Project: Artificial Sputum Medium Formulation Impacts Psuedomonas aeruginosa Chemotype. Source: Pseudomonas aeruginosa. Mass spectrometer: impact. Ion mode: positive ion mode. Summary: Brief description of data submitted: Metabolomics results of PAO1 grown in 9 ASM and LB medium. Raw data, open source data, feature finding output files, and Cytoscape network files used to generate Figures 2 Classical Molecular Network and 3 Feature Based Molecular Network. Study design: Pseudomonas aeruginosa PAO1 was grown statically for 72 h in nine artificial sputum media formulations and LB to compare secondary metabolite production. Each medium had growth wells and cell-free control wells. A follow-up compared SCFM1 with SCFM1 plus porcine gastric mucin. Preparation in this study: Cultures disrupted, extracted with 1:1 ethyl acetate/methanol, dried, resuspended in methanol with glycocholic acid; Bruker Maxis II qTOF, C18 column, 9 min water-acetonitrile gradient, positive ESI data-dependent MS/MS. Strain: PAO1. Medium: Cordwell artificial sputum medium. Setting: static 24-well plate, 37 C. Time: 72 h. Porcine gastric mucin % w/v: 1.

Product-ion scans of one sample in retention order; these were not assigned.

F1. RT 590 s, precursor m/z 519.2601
{123.044; 54 / 148.079; 22 / 149.023; 24 / 154.050; 20 / 193.117; 18 / 209.068; 19 / 210.070; 18 / 243.024; 20 / 260.163; 37 / 307.113; 31 / 351.165; 18 / 361.188; 31 / 363.174; 29 / 404.345; 21 / 457.335; 19 / 517.369; 19 / 517.427; 21 / 519.260; 1000}

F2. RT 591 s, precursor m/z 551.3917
{239.163; 120 / 252.262; 118 / 264.269; 1000 / 265.270; 191 / 278.278; 97 / 288.193; 114 / 307.110; 120 / 308.149; 108 / 349.195; 114 / 354.235; 106 / 363.168; 480 / 363.251; 312 / 377.190; 97 / 381.262; 260 / 409.292; 188 / 509.279; 166 / 549.359; 195 / 551.391; 803}

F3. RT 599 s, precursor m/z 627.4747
{102.056; 93 / 135.080; 20 / 196.133; 41 / 233.188; 151 / 234.192; 27 / 288.195; 19 / 308.258; 1000 / 309.262; 235 / 310.267; 26 / 377.280; 471 / 378.282; 135 / 457.322; 16 / 525.896; 70 / 526.897; 33 / 543.909; 35 / 544.908; 27 / 545.911; 18 / 627.474; 441}

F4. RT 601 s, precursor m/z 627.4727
{102.056; 52 / 196.132; 28 / 233.189; 135 / 234.194; 29 / 308.258; 1000 / 309.261; 216 / 310.267; 23 / 377.279; 356 / 378.283; 104 / 379.286; 22 / 457.325; 11 / 515.350; 13 / 525.897; 40 / 526.899; 20 / 527.906; 14 / 543.907; 11 / 561.917; 10 / 627.474; 373}

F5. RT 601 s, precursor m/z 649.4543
{116.072; 22 / 252.266; 21 / 264.269; 47 / 282.281; 21 / 283.283; 21 / 288.197; 21 / 326.340; 54 / 331.250; 24 / 474.323; 21 / 525.899; 66 / 526.894; 81 / 527.905; 21 / 543.909; 21 / 544.914; 24 / 647.346; 29 / 647.460; 23 / 647.501; 31 / 649.456; 1000}

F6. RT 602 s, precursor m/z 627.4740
{102.058; 51 / 123.075; 35 / 127.091; 32 / 151.129; 44 / 233.191; 182 / 288.199; 31 / 308.258; 1000 / 309.262; 172 / 377.280; 413 / 378.284; 149 / 525.900; 206 / 526.895; 149 / 527.902; 36 / 528.897; 52 / 543.908; 68 / 544.904; 53 / 545.407; 34 / 627.475; 209}

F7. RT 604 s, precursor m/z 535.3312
{109.102; 44 / 251.049; 165 / 252.053; 45 / 258.152; 41 / 281.297; 48 / 282.278; 155 / 307.108; 458 / 308.111; 80 / 363.173; 1000 / 364.176; 173 / 365.180; 56 / 381.185; 48 / 419.236; 331 / 420.236; 117 / 441.214; 48 / 475.294; 59 / 497.279; 490 / 498.284; 79}

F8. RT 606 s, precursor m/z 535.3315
{251.047; 294 / 264.270; 56 / 281.295; 59 / 282.277; 284 / 299.302; 48 / 307.110; 759 / 308.115; 100 / 363.171; 1000 / 364.178; 278 / 365.182; 53 / 419.236; 431 / 420.239; 183 / 421.240; 56 / 441.221; 50 / 475.298; 97 / 476.306; 61 / 497.279; 598 / 498.284; 100}

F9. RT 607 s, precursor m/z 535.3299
{251.045; 152 / 252.048; 49 / 281.294; 29 / 282.279; 142 / 299.304; 92 / 307.108; 514 / 308.115; 69 / 363.170; 1000 / 364.175; 195 / 365.173; 42 / 419.233; 309 / 420.239; 84 / 441.218; 37 / 457.350; 50 / 475.294; 68 / 476.305; 35 / 497.279; 312 / 498.287; 48}

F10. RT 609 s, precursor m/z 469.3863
{83.086; 24 / 91.058; 44 / 109.102; 26 / 137.097; 28 / 142.938; 35 / 156.100; 40 / 165.120; 40 / 169.078; 24 / 204.101; 44 / 218.112; 25 / 229.043; 25 / 254.105; 25 / 260.162; 46 / 279.118; 24 / 286.174; 26 / 288.199; 59 / 331.127; 48 / 469.386; 1000}

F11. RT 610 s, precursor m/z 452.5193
{72.092; 32 / 172.206; 77 / 181.085; 29 / 198.184; 33 / 206.042; 31 / 251.050; 25 / 281.293; 26 / 288.191; 47 / 310.354; 43 / 312.362; 88 / 319.262; 31 / 369.151; 27 / 372.092; 30 / 393.260; 27 / 413.318; 26 / 421.307; 25 / 437.138; 37 / 452.517; 1000}

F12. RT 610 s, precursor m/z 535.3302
{109.101; 29 / 251.046; 132 / 281.296; 75 / 282.278; 133 / 283.281; 27 / 299.306; 30 / 307.109; 387 / 308.112; 49 / 363.172; 1000 / 364.174; 207 / 365.179; 31 / 419.233; 213 / 420.235; 108 / 441.210; 63 / 475.299; 53 / 476.303; 42 / 497.281; 255 / 498.285; 79}

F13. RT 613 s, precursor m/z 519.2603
{181.121; 63 / 190.124; 61 / 210.075; 58 / 219.098; 42 / 232.132; 124 / 250.144; 385 / 251.051; 55 / 251.146; 100 / 260.165; 54 / 278.139; 108 / 296.145; 56 / 307.112; 118 / 308.115; 211 / 363.172; 204 / 364.176; 308 / 408.274; 48 / 420.237; 89 / 519.261; 1000}

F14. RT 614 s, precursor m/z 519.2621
{137.056; 66 / 149.096; 101 / 191.107; 120 / 250.144; 541 / 251.044; 83 / 251.144; 58 / 278.138; 86 / 296.154; 91 / 307.108; 173 / 308.114; 204 / 363.170; 210 / 364.178; 182 / 365.178; 63 / 408.272; 72 / 419.233; 95 / 420.237; 120 / 517.373; 149 / 519.262; 1000}

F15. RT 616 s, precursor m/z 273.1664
{99.044; 116 / 106.034; 85 / 132.040; 103 / 156.087; 88 / 171.080; 88 / 172.084; 88 / 173.079; 92 / 175.061; 1000 / 181.117; 88 / 186.054; 219 / 198.093; 98 / 230.143; 98 / 273.169; 326}

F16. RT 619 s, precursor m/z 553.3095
{111.118; 66 / 251.045; 260 / 264.268; 221 / 265.272; 76 / 282.280; 234 / 286.178; 67 / 288.194; 184 / 296.256; 80 / 297.261; 66 / 307.110; 235 / 308.115; 169 / 363.173; 1000 / 364.175; 202 / 419.232; 350 / 475.289; 163 / 476.784; 73 / 551.366; 127 / 551.634; 206}

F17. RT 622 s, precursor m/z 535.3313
{251.047; 275 / 252.052; 35 / 281.296; 48 / 282.279; 161 / 283.281; 45 / 299.305; 33 / 307.109; 422 / 308.111; 59 / 363.171; 1000 / 364.176; 281 / 365.178; 47 / 419.234; 384 / 420.237; 110 / 421.237; 24 / 441.216; 33 / 475.298; 138 / 497.281; 303 / 498.288; 31}

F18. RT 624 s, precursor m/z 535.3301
{210.087; 29 / 251.048; 233 / 260.162; 33 / 281.294; 36 / 282.279; 226 / 307.110; 564 / 308.112; 70 / 363.171; 1000 / 364.178; 135 / 365.173; 29 / 419.235; 314 / 420.238; 107 / 441.212; 41 / 475.294; 78 / 497.276; 273 / 498.283; 30 / 533.376; 44 / 533.415; 37}

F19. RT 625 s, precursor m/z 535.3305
{223.092; 40 / 251.046; 165 / 264.269; 75 / 281.295; 72 / 282.278; 207 / 300.304; 34 / 307.108; 542 / 308.112; 69 / 363.171; 1000 / 363.216; 28 / 364.177; 170 / 365.183; 28 / 419.236; 294 / 420.239; 76 / 475.293; 97 / 476.298; 33 / 497.282; 137 / 498.286; 55}

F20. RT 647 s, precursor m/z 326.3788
{141.066; 67 / 148.971; 40 / 184.205; 41 / 186.220; 506 / 187.220; 54 / 190.088; 43 / 209.081; 39 / 245.958; 61 / 255.123; 58 / 310.307; 57 / 326.378; 1000}

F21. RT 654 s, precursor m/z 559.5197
{117.092; 34 / 137.095; 29 / 138.064; 31 / 173.081; 30 / 195.098; 29 / 233.161; 29 / 236.077; 29 / 260.159; 28 / 271.117; 32 / 274.086; 33 / 370.202; 31 / 377.239; 29 / 468.456; 32 / 487.382; 45 / 519.257; 42 / 520.262; 30 / 557.233; 45 / 559.516; 1000}

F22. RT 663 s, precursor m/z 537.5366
{199.143; 27 / 215.105; 26 / 237.112; 41 / 238.153; 24 / 241.068; 23 / 254.245; 22 / 281.294; 180 / 282.278; 1000 / 283.284; 179 / 284.285; 35 / 295.151; 23 / 299.307; 235 / 300.306; 90 / 308.115; 24 / 364.179; 26 / 497.273; 26 / 498.280; 24 / 537.539; 59}

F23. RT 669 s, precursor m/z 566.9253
{93.070; 52 / 123.118; 54 / 193.083; 52 / 209.079; 67 / 264.269; 71 / 281.294; 116 / 282.280; 1000 / 283.284; 97 / 296.922; 64 / 299.306; 242 / 300.313; 84 / 309.326; 195 / 310.311; 682 / 311.315; 201 / 327.339; 278 / 328.341; 82 / 355.921; 84 / 525.907; 76}

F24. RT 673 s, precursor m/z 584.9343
{108.079; 74 / 149.098; 77 / 298.914; 95 / 312.115; 82 / 313.917; 90 / 339.178; 70 / 418.251; 169 / 419.250; 191 / 474.314; 1000 / 475.316; 151 / 523.905; 84 / 525.898; 317 / 526.903; 116 / 527.893; 121 / 529.894; 84 / 530.375; 569 / 531.379; 163 / 544.905; 103}

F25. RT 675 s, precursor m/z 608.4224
{123.041; 95 / 310.174; 46 / 313.911; 58 / 355.931; 47 / 356.927; 74 / 442.892; 59 / 524.904; 95 / 525.896; 528 / 526.894; 267 / 527.892; 232 / 529.891; 193 / 530.890; 74 / 543.909; 207 / 544.924; 62 / 547.899; 83 / 561.907; 57 / 562.926; 55 / 608.420; 1000}

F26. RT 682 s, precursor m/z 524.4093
{162.057; 22 / 205.121; 18 / 207.058; 20 / 233.109; 21 / 260.163; 1000 / 260.214; 30 / 261.165; 182 / 279.154; 22 / 286.175; 124 / 288.197; 30 / 295.114; 18 / 307.156; 28 / 309.168; 32 / 323.169; 27 / 382.263; 19 / 469.247; 19 / 522.591; 64 / 524.405; 20}

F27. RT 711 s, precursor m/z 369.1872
{97.065; 633 / 123.042; 666 / 138.068; 456 / 155.069; 478 / 155.204; 522 / 169.086; 467 / 177.089; 478 / 181.085; 456 / 193.082; 556 / 201.078; 467 / 237.108; 522 / 239.090; 467 / 325.156; 633 / 349.195; 522 / 351.172; 511 / 351.214; 544 / 367.169; 1000 / 369.191; 778}

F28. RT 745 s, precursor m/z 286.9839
{157.030; 155 / 175.062; 1000 / 186.052; 496 / 187.059; 127 / 189.080; 127 / 201.076; 124 / 202.041; 110 / 216.098; 127 / 285.331; 107}

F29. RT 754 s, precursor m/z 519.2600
{127.037; 19 / 137.059; 14 / 163.071; 13 / 181.089; 14 / 271.086; 15 / 272.119; 18 / 293.100; 18 / 298.342; 22 / 313.114; 14 / 328.081; 13 / 351.179; 19 / 366.299; 17 / 517.240; 21 / 519.261; 1000}

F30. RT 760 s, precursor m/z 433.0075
{104.993; 1000 / 105.997; 41 / 186.995; 949 / 187.999; 27 / 268.999; 187 / 270.002; 13}

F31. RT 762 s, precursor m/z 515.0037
{104.991; 494 / 186.993; 1000 / 187.997; 39 / 268.995; 464 / 270.000; 32}

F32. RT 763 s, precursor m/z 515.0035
{104.991; 518 / 186.993; 1000 / 187.997; 46 / 210.049; 11 / 268.995; 511 / 269.999; 39}

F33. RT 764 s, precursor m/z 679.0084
{104.991; 101 / 176.064; 10 / 186.993; 497 / 187.997; 33 / 210.049; 26 / 228.981; 18 / 268.995; 1000 / 269.998; 67 / 270.999; 24 / 348.889; 11 / 350.998; 54 / 433.001; 160 / 434.006; 16 / 515.002; 19}

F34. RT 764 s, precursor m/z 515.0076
{104.992; 661 / 105.996; 13 / 186.994; 1000 / 187.999; 36 / 210.047; 10 / 268.998; 455 / 270.000; 30}

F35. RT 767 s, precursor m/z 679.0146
{104.992; 102 / 186.995; 459 / 187.999; 38 / 210.052; 14 / 228.988; 12 / 268.998; 1000 / 270.001; 62 / 351.001; 49 / 433.006; 125 / 434.008; 14 / 515.003; 14}

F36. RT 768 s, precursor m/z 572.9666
{104.992; 411 / 134.016; 33 / 148.032; 37 / 149.993; 40 / 162.048; 123 / 164.030; 162 / 167.005; 43 / 186.995; 1000 / 187.998; 61 / 228.982; 51 / 244.954; 584 / 246.032; 34 / 246.950; 72 / 268.999; 669 / 270.000; 83 / 326.059; 51 / 348.898; 31 / 408.965; 34}

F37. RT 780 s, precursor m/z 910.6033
{127.149; 54 / 128.044; 53 / 135.131; 63 / 144.066; 100 / 162.076; 534 / 184.070; 67 / 240.239; 40 / 265.254; 45 / 283.018; 139 / 313.275; 82 / 339.295; 112 / 575.506; 91 / 576.513; 72 / 577.519; 1000 / 578.524; 225 / 579.528; 146 / 580.532; 72 / 603.540; 43}
